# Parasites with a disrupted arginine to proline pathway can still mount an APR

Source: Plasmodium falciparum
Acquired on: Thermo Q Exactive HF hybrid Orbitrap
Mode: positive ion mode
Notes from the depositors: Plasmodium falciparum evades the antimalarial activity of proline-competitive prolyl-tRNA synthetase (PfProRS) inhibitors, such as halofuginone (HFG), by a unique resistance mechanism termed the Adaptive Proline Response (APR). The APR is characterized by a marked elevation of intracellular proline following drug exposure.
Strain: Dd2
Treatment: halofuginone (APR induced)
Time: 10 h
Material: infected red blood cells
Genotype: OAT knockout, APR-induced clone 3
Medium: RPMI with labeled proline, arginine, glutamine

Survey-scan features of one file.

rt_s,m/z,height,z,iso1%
620,158.027,2.2e6,-,-
620,216.085,1.2e6,-,-
620,141.000,7.3e5,-,-
620,100.076,3.3e6,-,-
620,125.986,2.1e6,-,-
620,118.086,1.5e6,-,-
620,146.165,4.1e5,-,-
621,102.128,9.2e5,-,-
621,172.133,9.0e5,-,-
621,144.982,8.5e5,-,-
621,124.087,7.3e5,-,-
621,399.144,5.1e5,1,17
621,156.150,1.2e6,-,-
621,84.960,7.3e5,-,-
621,118.065,6.1e5,-,-
622,74.096,2.5e6,-,-
622,100.076,2.8e6,-,-
622,182.985,1.9e6,-,-
623,156.150,1.4e6,-,-
623,167.013,8.9e5,-,-
623,102.128,8.6e5,-,-
623,146.165,4.7e5,-,-
623,163.133,4.4e5,-,-
623,144.982,8.1e5,-,-
623,130.159,7.5e5,-,-
623,141.000,6.9e5,-,-
624,118.086,1.4e6,-,-
624,187.225,1.3e6,-,-
624,118.065,5.8e5,-,-
624,158.027,2.2e6,-,-
624,216.085,1.4e6,-,-
624,84.960,7.5e5,-,-
624,141.000,7.3e5,-,-
625,100.076,3.1e6,-,-
625,74.096,2.8e6,1,6
625,172.133,8.9e5,-,-
625,194.115,5.7e5,-,-
625,72.081,5.3e5,-,-
625,196.170,3.2e6,-,-
625,125.986,2.1e6,-,-
625,247.166,6.9e5,-,-
626,158.027,1.9e6,-,-
626,144.982,8.0e5,-,-
626,130.159,7.4e5,-,-
626,118.065,6.1e5,-,-
627,100.076,3.1e6,-,-
627,216.085,1.1e6,-,-
627,84.960,7.7e5,-,-
627,229.155,4.9e5,1,12
627,184.986,4.1e5,-,-
628,159.969,4.9e5,-,-
628,172.956,4.4e5,-,-
628,100.076,2.9e6,-,-
628,187.225,1.5e6,-,-
628,102.128,8.8e5,-,-
628,156.150,7.3e5,-,-
628,146.165,5.1e5,-,-
628,118.086,1.5e6,-,-
628,74.096,2.4e6,-,-
629,156.150,5.7e5,-,-
629,74.096,2.7e6,-,-
629,100.076,3.2e6,-,-
629,158.027,2.1e6,-,-
629,216.085,1.2e6,-,-
629,141.000,7.3e5,-,-
629,125.986,1.8e6,-,-
629,172.133,8.4e5,-,-
630,159.969,6.9e5,-,-
630,196.170,3.0e6,-,-
630,144.982,9.5e5,-,-
630,172.956,7.6e5,-,-
630,184.986,4.5e5,-,-
630,146.980,4.1e5,-,-
630,146.165,4.8e5,-,-
630,113.964,4.2e5,-,-
631,198.124,4.7e5,-,-
631,118.065,6.0e5,-,-
632,118.086,1.4e6,-,-
632,146.165,4.7e5,-,-
632,125.987,1.7e6,-,-
632,146.980,4.2e5,-,-
633,159.969,7.4e5,-,-
633,113.107,6.7e5,1,7
633,144.982,1.3e6,1,5
633,102.128,8.7e5,-,-
633,146.165,5.4e5,-,-
633,172.956,1.4e6,1,5
633,287.889,7.0e5,1,4
633,118.065,5.8e5,-,-
633,98.512,4.6e5,-,-
633,139.963,4.0e5,-,-
634,74.096,2.5e6,-,-
634,159.969,9.8e5,-,-
634,113.964,6.9e5,-,-
634,97.969,6.8e5,-,-
634,84.960,7.2e5,-,-
634,159.969,9.5e5,1,4
635,100.076,3.1e6,-,-
635,131.930,6.9e5,-,-
635,125.986,1.9e6,-,-
